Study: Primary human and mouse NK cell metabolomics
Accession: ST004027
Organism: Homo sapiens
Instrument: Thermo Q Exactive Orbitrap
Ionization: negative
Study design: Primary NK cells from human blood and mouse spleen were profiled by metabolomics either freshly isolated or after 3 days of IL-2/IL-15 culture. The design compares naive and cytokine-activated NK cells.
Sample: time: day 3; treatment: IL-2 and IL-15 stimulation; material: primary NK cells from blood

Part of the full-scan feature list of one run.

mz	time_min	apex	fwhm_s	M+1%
340.995	8.89	2.2e5	14	-
219.977	8.89	1.3e5	14	-
241.958	8.89	1.2e5	17	-
201.050	8.89	1.2e5	17	-
297.074	8.89	1.0e5	14	-
318.985	8.89	5.9e4	14	-
355.931	8.89	4.8e4	17	-
563.065	8.89	4.6e4	20	-
514.098	8.89	4.5e4	14	-
485.985	8.89	4.5e4	17	-
644.177	8.89	3.9e4	14	-
141.007	8.89	3.9e4	10	-
380.988	8.89	3.5e4	14	-
239.936	8.89	2.5e4	14	-
297.961	8.89	1.8e4	17	-
145.931	8.89	1.6e4	14	-
161.992	8.94	1.9e5	21	-
263.941	8.94	1.5e5	21	-
219.061	8.94	1.3e5	17	-
103.002	8.94	9.2e4	14	-
296.036	8.94	6.8e4	14	-
324.981	8.94	5.0e4	14	-
210.985	8.94	4.5e4	21	-
324.993	8.94	4.4e4	17	-
228.061	8.94	4.1e4	17	-
180.003	8.94	4.0e4	17	-
281.951	8.94	3.5e4	21	-
188.990	8.94	3.4e4	21	-
129.953	8.94	2.6e4	14	-
195.968	8.94	2.5e4	17	-
241.946	8.94	2.5e4	17	-
311.036	8.94	2.4e4	14	-
257.924	8.94	2.3e4	17	-
201.075	8.94	1.7e4	144	-
313.975	8.94	1.6e4	17	-
136.930	8.94	1.6e4	14	-
120.953	8.94	1.5e4	14	-
186.112	8.94	1.4e4	115	-
240.142	8.94	1.1e4	41	-
172.956	9.00	1.9e5	17	-
154.946	9.00	1.4e5	17	-
229.010	9.00	1.4e5	21	-
201.985	9.00	1.3e5	17	-
346.975	9.00	8.9e4	17	-
267.957	9.00	8.8e4	14	-
179.990	9.00	6.8e4	21	-
497.153	9.00	6.0e4	14	-
329.054	9.00	6.0e4	21	-
330.058	9.00	5.2e4	17	-
325.076	9.00	4.3e4	14	-
219.983	9.00	4.0e4	17	-
246.072	9.00	3.7e4	17	-
227.091	9.00	2.7e4	93	-
306.092	9.00	2.4e4	14	-
239.970	9.00	2.3e4	17	-
173.956	9.00	2.1e4	24	-
132.866	9.00	1.5e4	34	-
146.986	9.00	1.3e4	37	-
200.985	9.06	1.4e5	14	-
228.026	9.06	4.2e4	31	-
170.100	9.06	3.6e4	34	-
259.957	9.06	2.4e4	34	-
212.031	9.06	2.3e4	31	-
529.119	9.06	2.2e4	14	-
155.064	9.06	2.1e4	24	-
281.939	9.06	1.9e4	27	-
221.153	9.06	1.6e4	71	-
294.177	9.06	1.4e4	17	-
381.201	9.06	1.2e4	14	-
259.969	9.12	2.1e5	20	-
122.905	9.12	1.8e5	17	-
163.023	9.12	1.4e5	31	-
182.995	9.12	1.2e5	17	-
140.916	9.12	1.0e5	17	-
183.973	9.12	8.9e4	14	-
341.086	9.12	8.3e4	10	-
503.159	9.12	3.2e4	24	-
297.954	9.12	2.0e4	20	-
94.028	9.12	1.1e4	30	-
375.246	9.12	9.7e3	34	-
94.982	9.12	8.7e3	27	-
298.045	9.17	1.4e5	14	-
236.986	9.17	1.3e5	17	-
237.987	9.17	1.2e5	24	-
135.017	9.17	1.0e5	14	-
136.948	9.17	9.3e4	37	12
71.012	9.17	8.8e4	14	-
158.942	9.17	5.7e4	41	-
235.990	9.17	3.6e4	17	-
357.946	9.17	3.4e4	24	-
96.965	9.17	3.2e4	24	-
98.972	9.17	2.9e4	27	-
72.992	9.17	2.8e4	17	-
96.964	9.17	2.1e4	24	-
356.997	9.17	1.9e4	17	-
133.006	9.17	1.5e4	14	-
378.979	9.17	1.5e4	17	-
141.054	9.17	9.9e3	27	-
108.020	9.17	8.0e3	37	-
203.066	9.23	1.2e5	14	-
152.925	9.23	5.1e4	37	-
502.175	9.23	3.6e4	24	-
274.139	9.23	3.5e4	27	-
220.882	9.23	3.1e4	20	-
232.901	9.23	1.7e4	20	-
205.158	9.23	9.7e3	20	-
198.916	9.29	2.1e5	30	-
234.912	9.29	2.0e5	31	-
236.901	9.29	1.9e5	27	-
335.155	9.29	1.6e5	17	14
314.904	9.29	1.5e5	24	-
220.898	9.29	1.0e5	34	-
118.950	9.29	9.8e4	37	-
245.124	9.29	6.5e4	20	-
238.909	9.29	5.3e4	30	-
292.922	9.29	5.1e4	17	-
173.103	9.29	4.8e4	17	-
258.037	9.29	4.5e4	17	-
334.878	9.29	4.0e4	27	-
145.948	9.29	3.5e4	34	-
276.894	9.29	3.4e4	31	-
254.874	9.29	2.6e4	31	-
314.891	9.29	2.5e4	27	-
412.880	9.29	2.3e4	17	-
131.081	9.29	2.1e4	17	-
235.912	9.29	2.1e4	44	-
296.868	9.29	2.0e4	37	-
175.945	9.29	1.9e4	31	-
336.873	9.29	1.7e4	24	-
296.881	9.29	1.7e4	20	-
161.926	9.29	1.7e4	34	-
318.862	9.29	1.5e4	17	-
232.892	9.29	1.4e4	24	-
406.032	9.29	1.4e4	17	-
178.938	9.29	1.3e4	27	-
156.935	9.29	1.1e4	20	-
119.033	9.34	2.1e5	17	-
254.912	9.34	1.7e5	41	-
252.923	9.34	1.2e5	31	-
336.885	9.34	1.1e5	27	-
289.032	9.34	9.3e4	17	-
312.889	9.34	7.3e4	27	-
263.096	9.34	6.2e4	31	-
196.893	9.34	5.5e4	47	-
106.039	9.34	5.0e4	99	-
238.897	9.34	4.5e4	31	-
295.005	9.34	4.4e4	17	-
105.018	9.34	4.2e4	68	-
318.875	9.34	3.9e4	27	-
136.960	9.34	3.8e4	44	-
314.878	9.34	3.7e4	44	-
356.859	9.34	3.6e4	27	-
434.862	9.34	3.4e4	20	-
192.918	9.34	3.3e4	37	-
456.844	9.34	3.2e4	20	-
281.106	9.34	3.2e4	30	-
434.849	9.34	3.1e4	24	-
294.879	9.34	3.1e4	24	-
412.867	9.34	3.1e4	20	-
379.927	9.34	3.0e4	27	-
428.013	9.34	2.9e4	24	-
198.904	9.34	2.8e4	31	-
214.881	9.34	2.4e4	31	-
396.852	9.34	2.4e4	20	-
233.085	9.34	2.2e4	27	-
358.867	9.34	2.2e4	24	-
330.900	9.34	2.2e4	27	-
185.941	9.34	1.9e4	34	-
147.066	9.34	1.8e4	24	-
358.855	9.34	1.6e4	24	-
149.007	9.34	1.6e4	14	-
236.872	9.34	1.4e4	24	-
251.096	9.34	1.3e4	27	-
525.991	9.34	1.2e4	14	-
454.836	9.34	1.1e4	14	-
294.866	9.34	1.1e4	20	-
330.868	9.34	1.1e4	17	-
372.856	9.34	1.0e4	17	-
319.042	9.40	1.2e5	17	-
145.097	9.40	7.7e4	20	-
260.891	9.40	6.9e4	34	-
228.995	9.40	6.3e4	17	-
286.012	9.40	5.4e4	37	-
176.940	9.40	4.7e4	34	-
196.927	9.40	3.0e4	34	-
217.118	9.40	2.9e4	20	-
405.126	9.40	2.1e4	17	-
278.889	9.40	2.0e4	24	-
300.883	9.40	1.9e4	27	-
340.857	9.40	1.7e4	20	-
298.876	9.40	1.7e4	27	-
294.904	9.40	1.7e4	27	-
132.055	9.40	1.2e4	55	-
256.907	9.40	1.0e4	24	-
99.924	9.40	9.0e3	13	-
347.985	9.40	8.5e3	17	-
535.034	9.46	7.3e4	13	-
157.010	9.46	3.1e4	13	-
503.142	9.46	3.0e4	17	-
665.211	9.46	2.8e4	20	-
307.993	9.46	2.4e4	34	-
328.935	9.46	2.4e4	17	-
88.986	9.46	1.8e4	17	-
310.987	9.46	1.6e4	14	-
545.979	9.46	1.6e4	27	-
167.943	9.46	1.5e4	34	-
215.046	9.46	1.3e4	17	-
264.907	9.46	1.2e4	27	-
358.885	9.46	1.1e4	14	-
338.868	9.46	1.0e4	14	-
178.901	9.46	1.0e4	41	-
587.027	9.51	2.3e5	14	-
685.003	9.51	1.5e5	14	-
338.987	9.51	1.1e5	14	-
360.969	9.51	7.2e4	14	-
224.914	9.51	5.6e4	44	-
388.964	9.51	2.7e4	17	-
109.940	9.51	2.0e4	31	-
439.094	9.51	1.8e4	20	-
260.909	9.51	1.7e4	27	-
180.956	9.51	1.5e4	20	-
198.935	9.51	1.4e4	31	-
140.977	9.51	1.2e4	17	-
83.023	9.51	9.9e3	37	-
282.019	9.57	1.2e5	14	-
114.934	9.57	1.7e4	34	-
228.930	9.57	1.6e4	17	-
154.958	9.57	1.5e4	64	-
222.913	9.57	1.3e4	17	-
115.919	9.57	1.1e4	37	-
110.938	9.57	1.0e4	34	-
136.006	9.63	1.8e5	17	-
384.030	9.63	7.0e4	13	-
203.054	9.63	3.0e4	23	-
274.871	9.63	2.2e4	37	-
155.070	9.63	9.9e3	68	-
139.005	9.68	2.0e5	44	-
723.908	9.68	7.1e4	20	29
465.474	9.68	6.3e4	10	-
323.027	9.68	6.3e4	17	-
424.975	9.68	6.2e4	13	-
158.008	9.68	5.9e4	13	-
78.955	9.68	4.7e4	17	-
114.018	9.68	4.4e4	17	-
745.890	9.68	3.8e4	20	-
178.883	9.68	3.8e4	40	-
669.894	9.68	3.3e4	23	-
136.990	9.68	2.5e4	44	-
137.023	9.68	2.3e4	17	-
645.923	9.68	2.1e4	23	-
183.101	9.68	1.8e4	78	-
107.035	9.68	1.7e4	94	-
140.985	9.68	1.5e4	44	-
116.958	9.68	1.5e4	119	-
163.060	9.68	1.0e4	44	-
528.456	9.74	2.2e5	13	27
476.516	9.74	2.1e5	10	-
647.912	9.74	1.9e5	24	27
538.946	9.74	1.8e5	17	52
570.960	9.74	1.7e5	13	25
576.944	9.74	1.6e5	13	36
543.931	9.74	1.5e5	17	19
587.935	9.74	1.1e5	17	49
304.059	9.74	1.0e5	17	-
535.944	9.74	1.0e5	13	39
447.989	9.74	9.5e4	13	-
781.953	9.74	9.4e4	13	-
158.923	9.74	8.3e4	17	-
561.943	9.74	7.5e4	13	-
546.935	9.74	6.9e4	13	-
577.944	9.74	6.8e4	13	-
565.952	9.74	6.6e4	13	-
284.977	9.74	6.3e4	13	-
523.055	9.74	6.2e4	13	-
410.912	9.74	5.4e4	13	-
562.902	9.74	5.1e4	13	-
565.914	9.74	4.9e4	20	-
641.909	9.74	4.8e4	17	-
260.858	9.74	4.8e4	13	-
595.922	9.74	4.5e4	13	-
264.975	9.74	4.4e4	13	-
598.926	9.74	3.8e4	17	59
465.999	9.74	3.4e4	20	-
636.923	9.74	3.4e4	17	-
312.462	9.74	3.2e4	17	-
567.933	9.74	3.1e4	20	-
276.979	9.74	3.0e4	13	-
663.891	9.74	2.9e4	17	-
509.944	9.74	2.9e4	17	-
550.438	9.74	2.6e4	13	-
343.065	9.74	2.2e4	81	-
668.972	9.74	2.1e4	17	-
347.057	9.74	1.8e4	20	-
155.106	9.74	1.6e4	58	-
114.956	9.74	1.3e4	393	-
381.201	9.74	1.2e4	48	-
480.997	9.79	1.6e5	17	35
205.034	9.79	1.5e5	17	-
125.023	9.79	6.2e4	17	-
469.042	9.79	5.5e4	13	-
272.087	9.79	5.0e4	17	-
545.037	9.79	3.8e4	17	-
739.042	9.79	3.1e4	20	-
166.973	9.79	2.7e4	13	-
609.916	9.79	1.6e4	17	-
587.895	9.79	1.6e4	17	-
139.936	9.79	1.1e4	41	-
353.071	9.85	1.9e5	20	-
368.057	9.85	1.8e5	13	-
262.962	9.85	1.0e5	13	-
571.918	9.85	6.7e4	23	25
166.050	9.85	2.9e4	10	-
149.007	9.90	5.8e4	13	-
587.130	9.90	4.6e4	13	-
742.064	9.90	4.4e4	14	-
313.967	9.90	1.3e4	31	-
178.902	9.90	1.3e4	28	-
336.886	9.90	1.3e4	14	-
194.904	9.96	1.9e5	34	-
219.561	9.96	1.6e5	17	-
307.150	9.96	1.1e5	27	13
318.093	9.96	6.0e4	14	-
168.980	9.96	4.5e4	17	-
420.089	9.96	4.5e4	17	-
303.082	9.96	3.8e4	14	-
272.882	9.96	3.7e4	51	-
436.960	9.96	3.3e4	17	-
195.904	9.96	2.9e4	31	-
196.927	9.96	2.1e4	28	-
145.948	9.96	2.0e4	28	-
307.994	9.96	1.9e4	28	-
238.909	9.96	1.6e4	24	-
238.896	9.96	1.4e4	21	-
360.867	9.96	1.3e4	21	-
448.002	9.96	1.1e4	21	-
145.013	9.96	1.1e4	21	-
254.874	9.96	1.1e4	14	-
167.943	9.96	1.0e4	21	-
166.060	9.96	1.0e4	24	-
328.057	9.96	9.8e3	21	-
243.086	9.96	8.9e3	17	-
258.890	9.96	7.9e3	17	-
236.986	10.02	1.1e5	37	-
314.964	10.02	6.4e4	31	-
226.940	10.02	6.0e4	14	-
288.958	10.02	5.4e4	17	-
188.938	10.02	4.2e4	34	-
366.935	10.02	3.2e4	14	-
259.012	10.02	2.3e4	41	-
215.046	10.02	1.6e4	41	-
228.948	10.02	1.4e4	14	-
124.006	10.02	1.2e4	21	-
294.903	10.02	1.1e4	17	-
173.956	10.02	1.1e4	21	-
121.039	10.02	1.0e4	24	-
175.060	10.02	1.0e4	37	-
264.907	10.02	9.9e3	17	-
206.948	10.02	8.1e3	14	-
261.072	10.07	1.0e5	14	-
122.966	10.07	5.9e4	34	-
206.966	10.07	4.7e4	21	-
142.979	10.07	2.8e4	17	-
185.941	10.07	1.6e4	28	-
246.928	10.07	1.6e4	24	-
204.912	10.07	1.5e4	28	-
198.922	10.07	1.4e4	21	-
114.934	10.07	1.2e4	17	-
202.071	10.07	8.7e3	21	-
272.017	10.07	8.0e3	14	-
181.060	10.07	7.5e3	17	-
229.045	10.13	6.1e4	14	-
304.077	10.13	5.5e4	14	-
380.013	10.13	4.9e4	21	-
228.930	10.13	2.9e4	31	-
180.956	10.13	2.6e4	41	-
162.959	10.13	1.7e4	24	-
300.901	10.13	1.5e4	28	-
148.960	10.13	1.2e4	24	-
250.946	10.13	1.2e4	24	-
189.957	10.13	1.2e4	17	-
268.070	10.13	9.7e3	18	-
167.052	10.13	8.8e3	17	-
278.919	10.13	7.9e3	21	-
205.034	10.19	2.1e5	17	-
312.006	10.19	1.8e5	21	-
390.979	10.19	1.6e5	17	13
200.985	10.19	1.1e5	14	-
118.997	10.19	6.8e4	17	-
269.013	10.19	5.2e4	24	-
206.045	10.19	3.3e4	51	-
251.002	10.19	3.3e4	27	-
389.983	10.19	2.9e4	17	-
200.942	10.19	2.8e4	94	-
232.045	10.19	2.5e4	14	-
260.909	10.19	2.5e4	44	-
991.485	10.19	2.4e4	24	-
222.913	10.19	2.4e4	44	-
173.025	10.19	2.2e4	14	-
100.986	10.19	2.1e4	14	-
184.936	10.19	1.8e4	24	-
